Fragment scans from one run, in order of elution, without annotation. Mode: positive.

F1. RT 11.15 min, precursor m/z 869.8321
104.1022:2 582.5488:100 583.5433:7 584.5651:31 584.7065:3 585.5796:3 588.1180:4 589.1033:3 652.6923:3 810.8956:3 869.8414:3

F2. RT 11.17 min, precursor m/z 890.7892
124.9599:12 298.2761:11 436.0255:18 466.3328:13 479.2941:22 500.7060:13 561.4885:17 590.5557:16 591.5369:100 592.5710:15 593.2101:14 603.5246:41 617.5616:12 654.4253:15

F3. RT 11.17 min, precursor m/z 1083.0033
97.0969:16 168.1484:12 221.1742:12 280.3073:14 292.2996:16 754.7122:8 772.7451:10 773.7326:9 1020.9753:10 1035.0055:22 1046.9828:40 1064.9988:100 1065.3905:6 1065.9858:23

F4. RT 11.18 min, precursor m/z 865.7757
99.1154:8 266.2666:8 405.3510:9 485.0426:5 525.8289:10 563.4842:9 564.5007:5 565.5198:9 566.5602:5 567.5641:6 577.5185:16 580.5461:8 606.5542:33 865.7705:100

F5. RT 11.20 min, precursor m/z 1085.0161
264.2695:8 292.3004:18 293.3026:14 328.3192:7 366.8774:10 459.4604:9 528.3678:8 612.5345:13 1036.9901:14 1048.9834:25 1065.9979:21 1067.0038:100 1068.0123:10 1085.0159:75

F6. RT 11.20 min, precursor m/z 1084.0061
193.1846:10 280.3063:8 292.3134:10 346.3403:11 772.7383:9 773.7352:11 803.7648:8 1034.9352:10 1035.9993:27 1047.9794:16 1049.0250:8 1064.9979:20 1065.9996:100 1067.0304:28

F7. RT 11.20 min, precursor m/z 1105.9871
90.9773:2 141.9322:2 211.8260:2 255.1651:2 391.9192:2 510.8203:2 586.0405:2 625.9969:2 824.0688:2 991.4188:2 1047.0602:2 1088.0078:2 1088.9832:2 1105.9868:100

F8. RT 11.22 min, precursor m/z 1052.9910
149.1353:4 266.2849:5 278.2870:15 280.2929:7 292.2980:12 296.2914:8 756.7138:4 1004.9649:6 1016.9675:10 1017.9896:3 1034.9800:100 1035.2433:4 1035.3809:4 1035.9890:23

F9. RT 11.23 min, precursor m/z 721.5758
59.0618:15 212.2430:23 223.1435:75 223.1887:19 223.2210:12 250.8425:9 366.3665:8 397.2631:70 508.1230:10 513.3836:8 577.0640:8 688.3724:9 698.6579:8 721.5825:100

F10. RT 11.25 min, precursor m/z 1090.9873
116.9185:10 130.8639:9 280.3105:8 292.2914:21 293.3029:13 452.7475:8 527.8547:10 692.5386:8 893.8029:9 906.1726:10 1054.9958:15 1072.9957:100 1073.9760:41 1076.6958:13

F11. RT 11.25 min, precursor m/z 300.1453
89.0555:14 92.0465:22 92.0727:4 93.0579:25 106.0648:100 106.1010:8 149.0408:9 165.0453:5 177.7902:4 195.9476:4 208.0615:5 208.0952:5 218.2087:4 224.0516:7

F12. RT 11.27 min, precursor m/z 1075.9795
81.0874:4 125.8968:1 127.0954:1 177.9142:1 205.0589:2 296.1663:1 450.8038:2 496.9930:2 596.9077:2 617.2175:3 648.1651:1 831.2715:2 983.7820:2 1075.9761:100

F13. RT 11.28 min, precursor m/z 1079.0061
109.0979:18 278.2926:13 493.8907:7 495.2831:9 904.4634:8 968.7040:7 970.8198:7 1042.9963:29 1043.9407:6 1060.9857:100 1061.9827:17 1062.0541:9 1067.5093:10 1069.1163:6

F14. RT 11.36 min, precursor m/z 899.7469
97.1055:8 138.0441:9 170.1010:7 200.9726:11 336.2829:18 462.1270:7 481.8498:8 504.1378:7 567.7465:9 583.9843:8 608.9944:10 643.4944:10 835.5869:9 899.7349:100

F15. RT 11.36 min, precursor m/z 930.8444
45.0447:24 67.0546:15 97.0964:21 263.2385:21 265.2591:29 603.5330:72 605.5284:15 629.5379:20 631.5581:100 633.5698:19 633.6130:16 657.5898:22 668.5916:14 913.8126:19

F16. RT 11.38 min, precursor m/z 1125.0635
59.0608:100 241.9445:8 271.1975:9 292.2999:2 755.7837:9 956.2483:2 1048.9900:22 1049.2083:3 1067.0016:4 1067.0630:3 1125.0601:11

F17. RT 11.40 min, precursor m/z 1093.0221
280.3013:5 292.2973:26 293.2948:3 545.8845:3 782.9993:5 885.5974:3 1045.0134:6 1045.9712:3 1057.0051:13 1075.0109:100 1075.2288:4 1075.3535:3 1075.4290:3 1076.0160:32

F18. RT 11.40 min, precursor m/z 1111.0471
116.9432:6 280.2999:8 292.2969:9 632.2919:8 756.7468:6 920.5980:6 1030.9872:20 1032.1296:5 1046.7146:7 1048.9919:100 1049.5785:6 1050.0208:30 1050.6624:6 1068.0161:10

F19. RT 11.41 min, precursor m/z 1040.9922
264.2377:6 280.2946:5 580.3812:5 758.7312:5 834.6005:4 921.5220:4 922.8651:6 989.6964:4 1004.9454:9 1022.9855:100 1023.1467:9 1023.3131:4 1023.9818:23 1026.1511:4

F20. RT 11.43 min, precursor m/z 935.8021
43.0546:11 107.9907:12 127.0812:9 246.0267:11 295.1690:9 445.9161:13 461.8624:10 518.4567:9 584.3875:9 765.5211:12 799.9407:9 852.5225:11 901.9924:14 935.8074:100

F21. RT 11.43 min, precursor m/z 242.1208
44.9816:13 46.9645:8 49.9598:7 66.0431:18 77.0389:39 80.0467:10 92.0499:12 93.0578:79 97.9426:28 106.0659:100 132.0189:18 167.0403:24 167.0997:8 214.0870:15

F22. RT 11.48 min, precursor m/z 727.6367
135.9474:8 161.1296:6 212.7767:7 252.0098:7 361.3193:19 398.3842:7 428.4779:9 496.7206:14 538.2761:18 654.7632:7 686.4272:10 686.4774:8 704.3472:6 727.6400:100

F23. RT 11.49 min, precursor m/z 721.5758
59.0578:11 173.1490:9 188.0829:9 245.9677:9 285.2433:19 347.2923:19 367.3375:20 368.8701:11 391.6708:15 397.2716:88 397.3733:10 398.2783:26 572.8396:9 721.5754:100

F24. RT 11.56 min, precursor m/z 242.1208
80.0426:9 91.0212:21 91.0491:5 93.0574:39 93.0832:9 106.0626:100 106.1300:5 107.0583:6 132.0213:39 150.0320:10 152.0550:7 172.8237:5 178.0656:11 214.0789:5

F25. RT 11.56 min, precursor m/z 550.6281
50.9267:5 55.0592:8 89.0642:7 113.9524:15 150.0094:6 183.0677:6 208.1365:5 306.3085:11 306.3543:9 315.3314:7 489.9375:10 540.3967:9 545.0648:5 550.6309:100

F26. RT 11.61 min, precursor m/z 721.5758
50.9350:8 59.0638:29 70.0068:10 77.0181:9 309.0358:15 397.2738:100 397.3426:22 430.0385:9 544.8031:12 587.4182:11 684.4592:10 692.1298:9 718.8719:18 721.5707:84

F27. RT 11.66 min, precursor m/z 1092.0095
54.9806:4 97.9335:12 226.9411:7 366.4438:3 500.7316:4 512.2987:5 606.1108:4 618.6179:3 633.0893:4 674.7715:6 706.1644:4 852.4078:4 1075.9664:5 1092.0042:100

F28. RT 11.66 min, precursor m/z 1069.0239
220.9042:8 292.2939:11 583.8315:9 595.2687:8 653.8265:14 735.6512:18 938.8105:13 1032.9990:47 1036.3064:8 1051.0161:100 1051.2362:12 1051.2996:7 1052.0342:9 1052.6411:8

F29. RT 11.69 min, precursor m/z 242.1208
62.9911:17 63.0029:14 78.9893:28 92.0430:22 104.0556:9 106.0630:100 106.1263:12 107.0616:10 107.0795:9 121.1014:16 156.0352:9 164.0527:44 178.0611:45 242.1228:36

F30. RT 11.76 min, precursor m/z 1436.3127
361.3041:13 729.6514:100 730.6523:15

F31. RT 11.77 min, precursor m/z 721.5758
111.9905:6 186.2057:7 351.0821:6 362.3647:6 397.2763:40 417.4688:6 419.1831:7 474.9277:6 525.1750:9 572.9601:6 594.5123:7 622.6676:7 647.5950:7 721.5797:100

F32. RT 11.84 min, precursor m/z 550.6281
58.8895:11 59.0529:4 130.0983:6 231.0879:5 236.8232:4 278.8849:12 296.3465:5 298.3652:6 331.1388:4 335.0830:4 343.2900:5 346.8755:5 531.8572:4 550.6282:100

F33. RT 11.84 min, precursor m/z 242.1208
67.0428:7 77.0411:7 78.9864:29 80.0499:11 93.0585:13 94.0565:9 106.0635:100 106.1285:5 107.0085:8 157.9507:5 169.1210:7 178.0741:8 198.0947:8 211.9955:5

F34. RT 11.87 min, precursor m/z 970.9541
189.8795:20 264.2631:100 292.2899:47 292.3305:35 292.8591:27 395.7914:23 492.9344:23 591.9230:21 604.7952:21 612.6183:19 646.0322:20 668.6631:37 952.9423:53 953.9231:21

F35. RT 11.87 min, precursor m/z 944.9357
69.9717:6 264.2722:11 292.2981:39 382.0117:8 558.5632:13 564.0385:6 583.5961:10 586.5842:10 614.6135:11 640.0260:10 642.6646:22 670.6643:7 830.6701:6 926.9197:100

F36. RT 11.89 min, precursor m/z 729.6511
109.1065:10 109.1381:4 113.9079:3 114.0488:3 157.0704:4 263.8540:3 264.3303:10 306.2932:6 361.3065:29 439.2581:5 460.0400:7 565.4356:3 573.5095:5 729.6481:100

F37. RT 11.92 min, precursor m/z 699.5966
55.0576:22 57.0727:100 73.0243:31 97.1043:31 99.1135:13 105.0018:51 107.0150:23 111.1125:23 123.0058:33 141.1621:23 169.1926:12 375.3173:12 429.3052:95 570.8130:18

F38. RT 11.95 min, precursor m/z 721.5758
59.0609:12 289.2968:3 314.2481:3 397.2703:63 398.2833:4 437.3049:5 481.0439:3 494.4279:5 494.4781:4 515.4399:3 555.1574:3 604.6144:5 622.5247:4 721.5735:100

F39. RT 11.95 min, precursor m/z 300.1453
44.9826:5 45.0331:17 60.0797:32 63.9348:6 67.0495:6 80.0469:10 93.0626:13 106.0652:100 106.1126:10 108.0880:9 122.0487:11 262.8240:5 282.1164:19 300.1446:50

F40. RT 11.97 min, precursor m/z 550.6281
168.8225:6 233.2304:8 241.1990:10 278.9034:7 331.3036:9 333.9250:5 337.9468:5 443.5035:6 464.3342:5 464.8176:5 500.7953:5 522.5086:5 542.3499:4 550.6282:100

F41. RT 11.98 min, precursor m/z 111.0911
52.0195:24 91.8743:17 95.0614:22 95.0838:15 96.0696:100

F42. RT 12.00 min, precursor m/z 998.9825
93.0665:10 165.8490:11 208.8391:10 264.2646:39 612.6289:23 679.7343:11 724.7332:16 980.9605:100 981.0524:28 981.2061:10 981.3573:12 981.9620:23 983.5063:16 998.9915:11

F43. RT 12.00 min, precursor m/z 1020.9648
258.8391:6 433.1996:5 651.6446:8 696.6868:7 697.6740:8 711.1359:6 822.3060:11 834.1911:6 846.0778:6 945.2136:5 992.6646:5 997.7021:5 1002.9882:7 1020.9609:100

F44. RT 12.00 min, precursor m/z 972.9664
86.9584:17 264.2610:83 264.3082:11 292.2954:10 584.2142:10 614.6307:12 615.6027:13 620.7191:20 683.5435:15 716.8133:11 954.9547:100 955.0739:14 955.9465:15 956.3007:12

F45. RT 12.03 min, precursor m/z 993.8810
69.9442:3 177.1023:4 384.3545:4 417.9899:4 539.5804:8 604.5439:5 627.5071:5 627.5904:4 660.2910:6 685.6208:4 818.6349:3 860.3458:8 947.5082:3 993.8816:100

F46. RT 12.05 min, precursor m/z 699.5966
57.0712:19 73.0236:12 81.0670:22 83.0891:18 85.1007:32 97.0992:33 104.9991:100 111.1296:26 113.1282:12 139.1569:13 187.0309:18 429.3058:51 683.8931:24 699.5980:12

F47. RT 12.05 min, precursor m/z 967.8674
58.9827:7 141.1687:11 318.9088:6 409.3969:7 449.4413:8 491.2519:6 704.1391:8 787.2178:7 884.7378:7 892.4792:6 896.5508:6 897.0309:8 907.4880:7 967.8658:100

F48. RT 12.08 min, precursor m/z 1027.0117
264.2644:11 292.2969:22 584.0386:11 640.6307:16 640.7256:9 641.6755:14 658.6486:18 678.7191:8 697.3496:16 892.6993:14 899.2686:11 1008.9897:100 1009.9957:32 1026.9971:8

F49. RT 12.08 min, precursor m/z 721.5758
59.0643:7 96.9527:4 220.1062:5 240.8997:5 251.0707:5 265.2646:5 307.8349:5 325.0309:5 339.2108:5 374.6703:5 397.2734:33 453.7620:9 677.0701:5 721.5707:100

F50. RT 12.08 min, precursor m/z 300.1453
45.0319:39 51.0271:7 55.0546:9 69.9643:7 79.0492:30 79.0778:5 93.0560:57 93.1101:6 106.0635:100 106.1338:7 148.0536:7 182.0131:5 191.2323:11 300.1422:39

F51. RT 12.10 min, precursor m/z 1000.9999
93.0690:20 132.0305:18 203.9210:21 265.2782:33 292.2977:100 329.1137:17 382.0110:25 476.7066:27 614.6362:19 614.7011:39 654.6153:18 673.6518:20 773.0057:29 982.9943:76

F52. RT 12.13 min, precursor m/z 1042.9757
127.1070:14 137.0878:23 256.0281:20 380.7525:48 601.5229:18 613.9012:16 639.1531:100 659.5782:15 701.9418:13 743.6956:14 785.2081:13 857.1233:24 951.0423:39 1024.7762:16

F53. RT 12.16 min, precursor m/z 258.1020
59.0568:16 73.0454:68 79.0554:18 80.0511:50 84.8713:12 93.0565:70 106.0661:100 107.0627:10 133.0151:10 150.0684:31 155.1680:10 195.7950:12 220.1704:10 226.8721:10

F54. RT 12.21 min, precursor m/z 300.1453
55.0574:21 66.0470:8 66.0607:7 67.0418:17 80.0459:8 91.0552:13 93.0600:32 106.0622:100 108.0861:18 119.0021:10 123.0788:12 137.0071:8 147.0338:14 283.2824:13

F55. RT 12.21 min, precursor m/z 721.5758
59.0614:83 96.1341:15 162.7937:66 379.3579:11 386.2868:16 397.2691:44 398.2883:13 423.8764:9 440.0768:11 479.9354:12 490.8314:9 606.7592:12 678.0094:11 721.5728:100

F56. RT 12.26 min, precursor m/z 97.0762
46.9847:7 48.0101:9 56.0515:40 56.9489:16 71.9684:100 71.9929:24 72.0460:9 74.1020:7 97.0788:20

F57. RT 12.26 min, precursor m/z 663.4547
53.9243:22 228.0586:18 293.9761:24 313.0440:19 462.2823:19 495.2712:46 495.3465:26 504.0791:18 545.7170:28 551.3331:100 554.6973:25 565.5316:51 607.3992:90 607.4659:55

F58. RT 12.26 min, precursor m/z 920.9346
102.0401:21 111.1117:66 137.1822:23 168.7943:24 368.9113:41 462.5662:22 507.5013:26 521.3122:22 535.5366:100 536.1514:28 558.6425:37 591.5901:36 592.6106:33 619.6202:39

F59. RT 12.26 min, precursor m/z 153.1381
52.0301:38 56.9445:32 66.0419:77 81.0475:75 88.9307:100 95.0723:35 96.0677:75 97.0883:41

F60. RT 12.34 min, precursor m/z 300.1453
71.0835:17 77.0285:9 78.0350:10 80.0516:24 92.0478:7 93.0560:27 102.8714:6 106.0651:100 106.1036:13 108.0763:13 108.9719:7 109.0124:6 147.0227:12 283.1111:18

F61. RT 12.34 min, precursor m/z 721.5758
59.0587:55 59.0868:10 100.0192:7 188.1705:6 205.2053:6 316.9349:8 317.7945:57 331.7046:6 397.2801:28 483.9459:8 536.0914:9 596.2645:7 673.9209:10 721.5783:100

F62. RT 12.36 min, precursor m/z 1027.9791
81.0685:13 125.1351:13 175.1647:8 180.1824:9 207.2099:8 287.2669:15 359.3695:10 369.3469:8 695.7017:47 696.7114:16 825.8317:8 983.9768:100 984.9840:24 1027.9863:22

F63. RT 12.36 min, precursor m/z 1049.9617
152.8441:1 188.1154:1 220.1478:1 529.3037:1 550.9053:2 627.8823:2 637.6295:3 638.6226:2 650.1415:1 681.5988:3 682.6001:5 932.2382:1 1027.0549:1 1049.9589:100

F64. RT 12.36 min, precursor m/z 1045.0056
123.1168:5 135.1151:7 147.1155:7 149.1293:6 161.1308:6 165.1589:5 203.1846:5 219.2045:12 234.2282:5 369.3513:100 370.3525:10 641.6161:5 845.8303:6 1027.9615:4

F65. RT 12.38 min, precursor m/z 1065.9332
94.9717:7 147.8117:7 227.0969:7 242.1711:7 412.6949:8 441.0142:9 454.9378:9 541.4733:30 636.7936:7 728.5939:7 764.6133:8 914.8658:8 962.1531:7 1065.9291:100

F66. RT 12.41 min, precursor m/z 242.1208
65.0450:14 67.0430:37 77.0387:16 79.0547:41 93.0600:28 93.0905:11 106.0633:100 106.1226:7 114.0320:15 119.0516:13 134.0352:10 147.0809:12 175.8338:8 182.0578:20

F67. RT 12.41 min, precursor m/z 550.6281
58.0746:14 111.1050:4 161.1831:4 161.8737:5 201.8865:3 221.1561:5 279.8611:4 335.2100:12 380.3181:7 392.7607:3 407.7483:4 490.7924:5 534.7091:5 550.6304:100

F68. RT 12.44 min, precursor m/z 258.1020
66.0543:18 67.0381:24 67.0509:14 93.0578:42 106.0634:100 106.0837:35 106.1245:15 174.8387:9 194.0389:25 194.0717:14 215.0575:12 240.0715:11 242.1828:72 242.2560:11

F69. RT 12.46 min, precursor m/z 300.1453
90.9671:17 93.0543:14 93.0781:5 93.1280:6 106.0684:100 114.0549:5 133.0867:15 133.1352:7 150.0310:19 168.0474:11 210.1223:5 238.0687:6 282.1216:8 300.1487:38

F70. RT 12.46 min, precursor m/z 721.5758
59.0617:34 96.0609:9 177.0254:9 184.0759:22 287.2320:12 397.2698:75 397.6964:8 504.8434:10 507.4124:9 517.6005:9 580.2557:10 633.1032:15 689.5039:12 721.5734:100

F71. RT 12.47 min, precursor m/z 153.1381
83.0587:41 83.0917:14 83.1129:16 93.0485:100 96.0743:16 112.8736:11 127.9245:12 143.1207:12

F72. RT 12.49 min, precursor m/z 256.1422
55.0537:76 55.0695:22 91.0094:15 93.0594:33 101.1203:13 106.0662:100 114.8970:14 120.1114:16 158.0541:32 171.8293:29 193.0241:13 214.0878:23 214.1379:14 224.2151:16

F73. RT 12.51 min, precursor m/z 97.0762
46.8039:17 53.1600:15 56.0514:100 56.0691:15 57.2918:17 57.7187:16 70.4016:16 73.8158:18 74.2211:14

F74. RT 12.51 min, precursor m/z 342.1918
44.0171:8 94.8934:6 106.0667:100 107.0721:7 109.8794:7 132.8901:6 149.0409:12 155.9437:7 235.8350:20 241.1282:6 294.0253:7 300.1430:13 331.2120:6

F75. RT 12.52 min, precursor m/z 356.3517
55.0527:12 57.0709:100 71.9085:29 78.0452:41 78.0649:18 102.0862:56 147.0826:31 152.8585:20 208.0707:15 209.9057:12 222.2668:14 302.0977:11 339.3643:11 345.9135:11

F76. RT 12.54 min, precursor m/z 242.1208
77.0407:13 79.0495:27 79.0842:7 80.0473:11 93.0549:23 106.0617:100 106.1132:8 107.0138:13 129.9987:8 132.0331:7 150.0300:18 150.0788:7 182.0560:19 185.1700:13

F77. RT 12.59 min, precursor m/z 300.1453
80.0469:10 80.0625:10 93.0558:49 93.0838:16 106.0652:100 106.1020:11 110.0669:11 113.8646:5 138.1250:5 150.0392:13 210.0507:10 232.1278:8 240.0800:17 300.1474:44

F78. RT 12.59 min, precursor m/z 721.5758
59.0615:100 164.8102:9 213.9723:8 397.2759:98 411.3630:6 423.3914:6 425.8416:6 545.3021:7 572.9455:6 614.5200:6 625.9681:8 675.0840:6 718.9042:6 721.5759:89

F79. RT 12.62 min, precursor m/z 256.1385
45.0324:54 65.8925:12 72.0356:17 89.0551:31 94.9163:13 106.0614:100 106.0952:24 185.7905:13 197.9083:13 228.0674:13 231.0408:13

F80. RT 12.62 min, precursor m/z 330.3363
46.9690:14 55.0525:100 58.0202:19 93.1282:15 98.0989:23 173.8222:22 179.8644:15 207.0285:19 207.0632:18 239.1378:15 258.7930:17 304.8944:27 321.7466:30 330.3341:41

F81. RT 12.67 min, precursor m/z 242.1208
77.0417:3 78.0371:2 93.0549:37 93.1055:4 106.0173:5 106.0647:100 106.1356:6 148.0354:2 153.1777:3 166.0394:2 170.0787:3 178.0653:11 178.0998:3 242.1224:6

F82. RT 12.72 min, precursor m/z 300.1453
65.9287:38 76.8769:12 77.0425:27 93.0574:39 93.0873:21 106.0612:100 124.9396:45 124.9977:23 129.0247:14 151.9783:12 152.0497:13 180.0342:15 182.0945:22 277.8053:26

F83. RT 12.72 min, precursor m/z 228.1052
67.0370:57 67.0671:21 68.0920:9 76.0272:16 106.0620:100 146.1372:12 150.0335:36 152.1772:9 162.1572:14 165.1000:10 186.0570:33

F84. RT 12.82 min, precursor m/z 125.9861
40.9698:100 43.0286:17 111.1051:9 121.1178:7 123.0154:7

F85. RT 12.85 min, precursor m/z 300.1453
47.0027:13 49.0466:11 59.0330:19 69.0655:38 78.0382:21 80.0470:19 90.9688:13 93.0638:45 93.0950:25 106.0666:100 106.8655:12 210.9741:11 237.8782:11 267.0558:12

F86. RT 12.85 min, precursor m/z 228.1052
52.0521:12 55.0447:12 56.0836:15 78.0323:47 78.9815:12 84.9509:13 105.0643:45 106.0648:100 106.1062:12 136.8325:11 168.0423:23 186.0589:45 212.0753:11 214.9964:11

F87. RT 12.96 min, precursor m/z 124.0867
42.0348:100 42.0705:19 45.0560:7 75.0847:6 118.1585:8 120.0643:6

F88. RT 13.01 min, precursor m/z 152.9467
42.9903:61 43.0242:40 69.4679:61 73.1461:45 88.5943:100 99.8470:50 104.4204:46 140.1852:51

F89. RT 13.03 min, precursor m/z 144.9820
44.0462:15 62.9298:100 62.9727:14 63.0280:4 91.9784:4 123.0644:7 135.0977:4

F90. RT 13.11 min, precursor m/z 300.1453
54.0450:6 88.9572:11 106.0661:100 106.1182:9 135.0620:15 164.8533:6 169.0446:9 209.0742:16 234.9373:5 253.7177:6 258.2486:6 264.0410:6 270.1133:10 277.0982:6

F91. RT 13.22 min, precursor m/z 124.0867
42.0318:50 42.3598:35 43.0233:100 43.8301:88 44.1468:26 47.4802:26 62.2119:28 63.4993:44 73.2518:32 74.2705:29 89.5867:32 93.8555:26 101.1860:36 115.6061:26

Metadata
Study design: Weanling rodents were fed a zinc-deficient, zinc-sufficient control, or zinc-replenished diet, and esophageal epithelium metabolites were profiled. The study asks how zinc status changes esophagus metabolites. This run is a pooled quality control injection.
Sample: run type: pooled QC; method: Q-TOF LC-MS/MS positive mode
Dataset: Metabolomics Workbench ST000330 - GNPS - Effects of Zinc on GI tract metabolites (Part 1: Esophagus)
MassIVE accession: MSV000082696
